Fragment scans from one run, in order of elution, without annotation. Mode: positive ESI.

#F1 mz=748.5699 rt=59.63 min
vs above 70% of base peak: 607.7277 184.0536 | s 30-70%: 624.7527 | m 10-30%: 606.7418 185.0287 | w below 10%: 605.8008 364.3194 186.0648

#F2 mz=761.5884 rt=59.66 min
vs above 70% of base peak: 184.0079 | m 10-30%: 294.3082 184.9835 | w below 10%: 295.3372

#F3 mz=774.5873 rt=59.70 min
vs above 70% of base peak: 183.9980 | s 30-70%: 633.7042 | m 10-30%: 731.6437 632.7794 185.0042 | w below 10%: 650.7241 631.7223 186.0258

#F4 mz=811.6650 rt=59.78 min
vs above 70% of base peak: 751.7236 184.0536 | s 30-70%: 752.7015 | m 10-30%: 793.8091 627.7030 | w below 10%: 628.6910

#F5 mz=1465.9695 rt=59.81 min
vs above 70% of base peak: 1448.1783 | s 30-70%: 746.8513 745.8385 734.8456 613.7358 | m 10-30%: 1448.8904 1407.4485 1368.2379 1352.1666 1350.2595 1324.9718 1312.5198 1294.3147 1232.1953 1203.9346 1103.7285 1067.7546 1031.8856 944.7927 894.2102 788.9819 785.2682 763.8851 760.7170 744.6931 732.7522 731.9989 721.8555 720.5143 704.7618 703.8384 631.7509 539.5013 419.2471 | w below 10%: 1214.3387 722.7762

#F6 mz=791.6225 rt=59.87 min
vs above 70% of base peak: 184.0732 | m 10-30%: 186.0776 185.0768 | w below 10%: 124.9998

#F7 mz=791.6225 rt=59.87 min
vs above 70% of base peak: 184.0155 | m 10-30%: 185.9942 184.9854

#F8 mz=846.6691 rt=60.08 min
vs above 70% of base peak: 788.7251 184.0120 | m 10-30%: 787.6675 705.7446 661.7809 578.5855 | w below 10%: 803.7906 660.7466 508.5441

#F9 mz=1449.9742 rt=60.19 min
vs above 70% of base peak: 1432.1840 | s 30-70%: 1216.2386 1015.9904 | m 10-30%: 1431.3348 1352.2666 1296.3392 1215.3180 1198.2863 1197.5341 1188.0317 1187.0443 1185.9414 1170.0028 1168.0262 1111.8766 1095.9625 1094.0967 1031.9481 1013.8954 934.0056 880.0548 879.2002 877.9655 861.9492 841.9326 601.6612 599.6746 597.6119 596.6564 | w below 10%: 1167.1755 1151.8953 1113.9153 859.8683 849.6056 843.9315 751.7659

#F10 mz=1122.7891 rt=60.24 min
vs above 70% of base peak: 1104.9357 618.7581 | m 10-30%: 960.9748 942.9348 780.8361 636.8708 | w below 10%: 798.8558 600.7183 264.3207

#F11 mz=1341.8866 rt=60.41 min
vs above 70% of base peak: 1324.1451 1120.8148 | s 30-70%: 1108.1235 975.9308 973.7167 813.0211 | m 10-30%: 1281.7728 1179.8530 1144.2660 1058.1605 1022.2178 921.9391 868.0366 818.8215 770.3600 751.6920 685.7718 633.8618 601.6498 532.5935 | w below 10%: 1244.1296 1181.2524 1139.1879 1088.0662 972.9960 959.2012 847.6273 829.9418 828.0879 634.9847 633.0095 590.9092

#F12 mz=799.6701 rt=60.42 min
vs above 70% of base peak: 184.0464 | m 10-30%: 782.8792 659.7902 185.0046 | w below 10%: 781.9075 757.7021 658.7648 504.4826

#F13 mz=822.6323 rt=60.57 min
vs above 70% of base peak: 183.9934 | s 30-70%: 763.7303 762.7275 | m 10-30%: 681.7498 185.0016 | w below 10%: 639.7485 553.4836

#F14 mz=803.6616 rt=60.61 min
vs above 70% of base peak: 759.7193 | s 30-70%: 760.7032 | m 10-30%: 661.7751 414.3929 184.0481 | w below 10%: 680.7523 679.7759 662.8514 509.4119 491.4103

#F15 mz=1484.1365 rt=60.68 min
vs above 70% of base peak: 763.7734 | s 30-70%: 1425.3286 720.6841 | m 10-30%: 1465.9355 1404.1405 903.6389 900.7135 885.8279 877.5094 859.4246 855.7045 847.6399 833.6112 817.6390 780.7510 779.1646 766.6213 764.7708 757.0801 723.0875 721.8370 719.5175 716.8509 714.3854 670.0985 631.9133 563.6798 561.8463 389.2190 | w below 10%: 1173.2653 1000.1355 982.7214 796.0590 777.8085 742.8764 369.0144

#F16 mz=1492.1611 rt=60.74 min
vs above 70% of base peak: 758.8077 734.8259 | s 30-70%: 789.8644 788.7202 772.8799 760.8542 748.8824 747.7507 746.8646 732.8306 | m 10-30%: 1474.1954 1433.0787 972.9626 902.8911 891.0066 876.8168 774.7715 773.8898 760.2146 745.7386 744.8004 718.8849 704.7501 703.7720 | w below 10%: 1455.9645 1061.5350 917.0378 915.7760 891.7458 786.8487 761.8062 719.7509 708.6573 615.6235 605.8057 594.3890

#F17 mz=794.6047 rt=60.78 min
vs above 70% of base peak: 184.0222 | s 30-70%: 653.7455 | m 10-30%: 526.4483 | w below 10%: 735.7249 734.7122 652.7495

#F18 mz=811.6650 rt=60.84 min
vs above 70% of base peak: 751.6535 184.0212 | s 30-70%: 752.6395 | m 10-30%: 793.7955 628.6822 627.6584 | w below 10%: 184.8662

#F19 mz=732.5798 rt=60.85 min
vs above 70% of base peak: 393.3526 | s 30-70%: 714.6952 394.3456 392.3572 | m 10-30%: 341.3268 340.3295 339.3281 184.0216 | w below 10%: 713.6213 365.3077 364.3267

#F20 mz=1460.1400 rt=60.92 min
vs above 70% of base peak: 981.0704 730.6843 | m 10-30%: 1442.2333 1320.1849 589.8600 392.4720 | w below 10%: 1337.2473 1179.8289 1123.8147 1042.0283 1024.2466 889.6956 859.5232 857.9576 833.6089 808.5415 753.6385 743.0117 729.7329 705.7420 627.1911 604.5829 462.4962

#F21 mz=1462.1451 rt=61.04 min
vs above 70% of base peak: 731.7430 718.8007 | s 30-70%: 1403.4442 889.8368 863.9231 744.7915 719.7589 393.4141 | m 10-30%: 1444.1346 1443.4590 1435.4788 1426.5255 1400.5427 1144.0066 1081.0081 994.7485 903.7617 885.7672 884.1058 879.6294 853.7943 837.6023 835.0892 745.8212 732.6060 727.6007 714.7190 705.6606 704.7483 668.6702 595.5160 392.2756 | w below 10%: 983.1001 927.7478 758.6999 743.0231

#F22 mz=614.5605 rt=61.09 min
vs above 70% of base peak: 597.6779 579.6644 | s 30-70%: 340.3392 314.3394 | m 10-30%: 596.7167 341.3546 339.3503 315.3049 313.3293 | w below 10%: 595.8870 578.9775 277.2387 265.2693 264.3330 262.2510 250.2448 248.2441

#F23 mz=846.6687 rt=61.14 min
vs above 70% of base peak: 661.7120 183.9866 | s 30-70%: 803.6849 788.7424 787.7106 705.6781 | m 10-30%: 723.6528 578.4919 | w below 10%: 829.8194 828.8097 786.8149 722.7784 547.5222 508.5523

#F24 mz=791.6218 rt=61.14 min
vs above 70% of base peak: 184.0732 | m 10-30%: 186.0776 185.0769 | w below 10%: 124.9998

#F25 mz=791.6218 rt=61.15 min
vs above 70% of base peak: 184.0020 | m 10-30%: 185.9774 184.9964

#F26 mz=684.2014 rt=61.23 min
vs above 70% of base peak: 359.0287 355.0702 341.0178 | s 30-70%: 429.0886 225.0429 221.0844 149.0448 | m 10-30%: 400.9844 299.0618 285.0096 281.0513 239.0951 | w below 10%: 475.0029 418.9948 324.9872 266.9987 223.0638 207.0323 167.0557 147.0657 95.0853

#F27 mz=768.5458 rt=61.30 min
vs above 70% of base peak: 627.6778 | m 10-30%: 587.7477 184.0622 | w below 10%: 709.6769 708.6841 628.2795 605.7798 588.7181 406.4033 392.3988 378.3671 265.2935 264.2825

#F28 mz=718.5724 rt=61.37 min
vs above 70% of base peak: 184.0546 | s 30-70%: 577.6478 | m 10-30%: 392.3272 | w below 10%: 478.4634

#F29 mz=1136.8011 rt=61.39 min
vs above 70% of base peak: 1118.9366 | s 30-70%: 632.7720 | m 10-30%: 956.9631 | w below 10%: 974.8327 794.8589 650.7307 614.7672

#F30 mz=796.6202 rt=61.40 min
vs above 70% of base peak: 184.0078 | m 10-30%: 736.7177 655.7107 | w below 10%: 737.7010 528.4474

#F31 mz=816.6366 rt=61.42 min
vs above 70% of base peak: 184.0207 | m 10-30%: 757.6364 186.0256 185.0244

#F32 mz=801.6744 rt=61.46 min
vs above 70% of base peak: 184.0590 | m 10-30%: 782.8467 185.0312 | w below 10%: 783.8542 522.5564 186.1013

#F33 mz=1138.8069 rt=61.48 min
vs above 70% of base peak: 1120.8982 | s 30-70%: 634.7166 | m 10-30%: 958.9355 633.7222 632.7194 | w below 10%: 976.8832 975.9317 958.0249 796.8408 652.8198 651.7562 616.8361

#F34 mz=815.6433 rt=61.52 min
vs above 70% of base peak: 184.0298 | m 10-30%: 797.8031 185.0269 | w below 10%: 186.0055

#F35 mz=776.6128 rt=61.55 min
vs above 70% of base peak: 652.7437 184.0238 | m 10-30%: 392.3459 | w below 10%: 758.8204 497.4361 385.3163 186.0290 184.9809

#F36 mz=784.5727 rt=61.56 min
vs above 70% of base peak: 183.9855 | s 30-70%: 725.6319 | m 10-30%: 724.6782 643.7241 642.6998 | w below 10%: 641.7458 601.6239 184.8978

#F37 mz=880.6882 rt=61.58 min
vs above 70% of base peak: 822.7878 | s 30-70%: 831.3434 821.6987 763.8814 | m 10-30%: 862.9000 832.3137 820.7448 762.9494 739.6814 697.6659 695.7465 642.5170 641.4885 493.3586 492.4476 184.0297 | w below 10%: 863.7904 848.7698 836.6260 829.4732 749.7146 696.5484 627.6555 612.8818 609.2460 606.8534 600.3893 599.7317 585.4842 581.6099 579.8484 562.5740 535.4309 491.4262 237.0402 184.9573

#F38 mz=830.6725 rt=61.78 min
vs above 70% of base peak: 183.9751 | s 30-70%: 787.7509 771.6525 446.4451 | m 10-30%: 821.3547 812.6979 801.2097 772.7876 689.6833 647.8170 645.7939 385.3144 311.3304 309.3464 185.0224 | w below 10%: 821.9963 813.6458 786.7300 770.7422 707.7450 706.8394 683.5228 671.6899 635.4826 630.8000 604.7057 547.6625 529.6615 528.0576 515.8735 504.5033 492.5176 186.0492

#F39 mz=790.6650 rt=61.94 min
vs above 70% of base peak: 184.0732 | m 10-30%: 186.0776 185.0768 | w below 10%: 124.9999

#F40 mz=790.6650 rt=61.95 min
vs above 70% of base peak: 184.0582 | m 10-30%: 772.9235 186.0594 185.0720 | w below 10%: 771.8761 605.8018

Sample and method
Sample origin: Papio anubis
Mass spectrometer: LTQ Orbitrap Velos (Thermo Scientific)
Material: fetal cardiac tissue
Project: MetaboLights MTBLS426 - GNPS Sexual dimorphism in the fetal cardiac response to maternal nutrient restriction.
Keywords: Papio anubis
